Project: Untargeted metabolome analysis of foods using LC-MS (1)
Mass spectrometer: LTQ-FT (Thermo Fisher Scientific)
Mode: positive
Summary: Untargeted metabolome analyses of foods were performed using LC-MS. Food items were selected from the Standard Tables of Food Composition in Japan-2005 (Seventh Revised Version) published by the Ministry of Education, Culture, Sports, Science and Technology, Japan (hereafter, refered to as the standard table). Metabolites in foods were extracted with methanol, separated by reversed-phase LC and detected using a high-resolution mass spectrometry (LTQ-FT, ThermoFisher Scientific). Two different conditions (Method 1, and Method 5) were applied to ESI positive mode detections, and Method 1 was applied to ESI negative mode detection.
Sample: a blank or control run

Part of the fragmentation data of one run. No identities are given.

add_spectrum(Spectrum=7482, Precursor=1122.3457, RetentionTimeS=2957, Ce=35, data=[
    (540.080,0.09),
    (779.015,0.15),
    (790.251,0.10),
    (878.125,0.22),
    (890.129,0.50),
    (990.085,1.00),
    (991.453,0.29),
    (1106.503,0.05)
])

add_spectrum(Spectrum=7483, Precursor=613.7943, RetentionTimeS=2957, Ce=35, data=[
    (226.145,0.20),
    (399.080,0.17),
    (474.740,0.62),
    (510.892,0.43),
    (539.473,0.57),
    (553.548,0.28),
    (567.879,1.00),
    (577.091,0.21),
    (595.455,0.91)
])

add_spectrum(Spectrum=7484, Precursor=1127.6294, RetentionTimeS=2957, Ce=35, data=[
    (508.623,0.74),
    (855.569,1.00),
    (986.001,0.17),
    (1108.906,0.23)
])

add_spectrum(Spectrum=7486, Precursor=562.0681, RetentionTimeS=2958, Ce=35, data=[
    (221.129,0.15),
    (235.016,0.21),
    (325.036,0.19),
    (393.152,0.70),
    (431.942,0.27),
    (482.227,0.54),
    (500.383,0.21),
    (516.448,0.31),
    (517.872,0.29),
    (520.978,0.15),
    (526.632,0.23),
    (543.545,0.40),
    (544.576,1.00),
    (545.656,0.29)
])

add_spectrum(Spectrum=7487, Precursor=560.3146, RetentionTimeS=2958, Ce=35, data=[
    (307.338,0.08),
    (377.946,0.07),
    (403.970,0.19),
    (455.196,0.09),
    (498.307,0.27),
    (501.830,0.40),
    (513.794,0.10),
    (524.172,0.26),
    (531.784,0.08),
    (539.649,0.37),
    (542.221,0.17),
    (543.103,1.00),
    (546.556,0.28),
    (548.468,0.46)
])

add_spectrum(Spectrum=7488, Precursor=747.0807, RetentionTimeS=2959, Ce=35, data=[
    (239.839,0.12),
    (277.987,0.27),
    (449.031,0.15),
    (531.669,0.11),
    (542.605,0.38),
    (593.060,0.44),
    (601.892,0.15),
    (636.814,0.24),
    (701.092,0.22),
    (706.713,0.13),
    (720.656,0.36),
    (726.784,1.00),
    (729.339,0.08),
    (742.729,0.17)
])

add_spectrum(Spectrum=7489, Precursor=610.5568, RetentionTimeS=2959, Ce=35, data=[
    (368.211,0.67),
    (387.346,0.24),
    (530.224,0.90),
    (551.152,1.00),
    (574.981,0.47),
    (606.644,0.86)
])

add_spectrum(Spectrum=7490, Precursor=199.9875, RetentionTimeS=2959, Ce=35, data=[
    (158.859,1.00),
    (182.031,0.10)
])

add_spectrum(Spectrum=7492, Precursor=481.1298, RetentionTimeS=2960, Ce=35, data=[
    (243.837,0.18),
    (295.255,0.36),
    (368.777,0.33),
    (390.382,0.24),
    (418.873,0.30),
    (426.433,0.19),
    (428.217,0.38),
    (438.886,0.20),
    (444.386,0.46),
    (445.091,0.38),
    (447.411,0.21),
    (462.013,0.89),
    (463.076,1.00),
    (472.342,0.35)
])

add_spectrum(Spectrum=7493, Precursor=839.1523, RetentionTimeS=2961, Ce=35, data=[
    (538.027,0.24),
    (577.575,0.15),
    (611.228,0.46),
    (700.107,0.07),
    (721.122,0.21),
    (753.290,0.07),
    (794.786,0.08),
    (803.517,0.25),
    (820.772,1.00),
    (821.684,0.22)
])

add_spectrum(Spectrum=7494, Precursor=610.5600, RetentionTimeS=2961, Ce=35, data=[
    (291.692,0.05),
    (356.202,0.30),
    (497.161,0.19),
    (550.984,0.10),
    (563.723,0.14),
    (589.001,0.34),
    (592.062,0.31),
    (593.152,1.00),
    (602.445,0.37),
    (605.272,0.10)
])

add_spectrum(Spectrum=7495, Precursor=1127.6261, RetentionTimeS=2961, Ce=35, data=[
    (778.419,1.00),
    (879.938,0.24),
    (904.380,0.63),
    (1105.042,0.27)
])

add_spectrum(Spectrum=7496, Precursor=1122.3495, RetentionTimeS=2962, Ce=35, data=[
    (535.305,0.05),
    (554.985,0.20),
    (642.469,0.06),
    (665.803,0.04),
    (765.969,0.53),
    (859.106,0.05),
    (877.897,0.23),
    (879.220,0.05),
    (890.151,0.22),
    (990.092,1.00),
    (991.181,0.23),
    (1084.452,0.06)
])

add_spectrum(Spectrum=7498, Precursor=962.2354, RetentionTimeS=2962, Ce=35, data=[
    (800.476,0.07),
    (919.152,0.45),
    (926.916,0.36),
    (931.330,0.62),
    (944.330,1.00),
    (946.691,0.42),
    (947.920,0.71)
])

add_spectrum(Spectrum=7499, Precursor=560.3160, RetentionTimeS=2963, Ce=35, data=[
    (256.836,1.00),
    (316.891,0.35),
    (525.319,0.39)
])

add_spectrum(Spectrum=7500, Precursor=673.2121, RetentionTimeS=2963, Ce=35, data=[
    (260.772,0.07),
    (282.948,0.10),
    (512.977,0.14),
    (518.554,0.17),
    (543.263,0.38),
    (565.099,0.05),
    (599.595,0.63),
    (643.334,0.39),
    (654.992,0.46),
    (655.740,0.26),
    (667.718,1.00)
])

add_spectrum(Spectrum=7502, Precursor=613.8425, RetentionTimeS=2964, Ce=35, data=[
    (292.165,0.08),
    (295.231,0.16),
    (318.155,0.44),
    (357.216,0.07),
    (421.280,0.18),
    (503.306,0.09),
    (551.068,0.19),
    (567.744,0.26),
    (572.006,0.13),
    (578.228,0.23),
    (582.841,0.95),
    (593.708,0.45),
    (595.276,1.00),
    (596.382,0.58)
])

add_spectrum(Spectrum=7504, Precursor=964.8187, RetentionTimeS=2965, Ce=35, data=[
    (734.366,0.45),
    (873.939,0.24),
    (881.065,0.59),
    (896.375,1.00),
    (947.439,0.28)
])

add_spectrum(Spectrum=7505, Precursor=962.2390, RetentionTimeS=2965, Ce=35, data=[
    (694.937,1.00),
    (802.501,0.24),
    (877.661,0.33),
    (906.186,0.18)
])

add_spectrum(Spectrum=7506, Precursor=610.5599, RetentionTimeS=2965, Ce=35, data=[
    (211.896,1.00),
    (355.330,0.21),
    (545.081,0.48)
])

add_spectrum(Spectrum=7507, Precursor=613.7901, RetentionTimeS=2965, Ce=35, data=[
    (181.143,0.31),
    (229.818,0.27),
    (264.944,0.20),
    (433.803,0.71),
    (458.921,0.14),
    (508.229,0.17),
    (518.202,0.23),
    (541.017,0.15),
    (554.681,0.20),
    (590.415,0.31),
    (595.375,0.31),
    (596.650,0.16),
    (604.368,0.51),
    (605.378,1.00)
])

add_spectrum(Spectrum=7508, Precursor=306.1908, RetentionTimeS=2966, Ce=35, data=[
    (109.118,0.16),
    (139.112,0.46),
    (177.169,0.28),
    (183.217,0.48),
    (216.947,0.32),
    (223.129,0.88),
    (261.257,0.31),
    (270.948,1.00),
    (275.074,0.88),
    (289.098,0.87)
])

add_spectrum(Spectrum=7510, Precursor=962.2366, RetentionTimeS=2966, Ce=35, data=[
    (566.555,0.18),
    (791.604,0.30),
    (926.576,0.55),
    (960.716,1.00)
])

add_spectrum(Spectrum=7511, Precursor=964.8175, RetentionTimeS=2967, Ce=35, data=[
    (378.003,0.84),
    (553.778,0.80),
    (803.879,0.37),
    (929.049,0.33),
    (957.128,1.00)
])

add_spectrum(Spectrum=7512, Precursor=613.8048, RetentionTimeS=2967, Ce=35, data=[
    (267.031,0.11),
    (455.441,0.04),
    (470.664,0.10),
    (471.837,0.12),
    (478.491,0.14),
    (562.644,0.25),
    (567.842,0.20),
    (569.689,0.24),
    (570.390,0.11),
    (576.796,0.09),
    (577.913,0.28),
    (595.164,1.00),
    (603.357,0.13),
    (604.887,0.40)
])

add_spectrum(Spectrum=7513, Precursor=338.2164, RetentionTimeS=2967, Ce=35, data=[
    (126.022,0.07),
    (129.995,0.30),
    (199.212,0.14),
    (205.046,0.12),
    (212.226,0.05),
    (222.125,0.10),
    (264.153,0.05),
    (289.119,0.13),
    (297.152,0.26),
    (306.864,0.10),
    (314.662,0.10),
    (320.111,1.00),
    (321.228,0.36),
    (330.877,0.06)
])

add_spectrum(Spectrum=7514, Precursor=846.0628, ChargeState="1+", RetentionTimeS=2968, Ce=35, data=[
    (558.156,0.11),
    (762.021,0.65),
    (771.165,0.67),
    (798.872,0.59),
    (807.685,0.86),
    (810.820,0.86),
    (815.001,1.00),
    (818.826,0.29),
    (819.633,0.21),
    (827.771,0.13)
])

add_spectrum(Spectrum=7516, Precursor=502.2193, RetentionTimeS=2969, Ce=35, data=[
    (203.880,0.22),
    (230.995,0.25),
    (353.156,0.22),
    (421.057,0.21),
    (452.711,0.37),
    (459.995,0.66),
    (465.758,0.35),
    (484.225,1.00)
])

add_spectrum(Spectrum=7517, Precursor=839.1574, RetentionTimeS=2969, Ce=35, data=[
    (271.259,0.22),
    (628.413,0.23),
    (740.464,0.10),
    (757.741,0.97),
    (768.336,0.73),
    (815.497,0.56),
    (820.383,0.34),
    (821.054,0.39),
    (826.937,1.00)
])

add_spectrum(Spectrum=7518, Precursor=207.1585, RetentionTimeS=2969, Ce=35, data=[
    (88.954,0.11),
    (133.009,0.55),
    (145.082,0.56),
    (150.960,1.00),
    (186.177,0.04),
    (189.095,0.17)
])
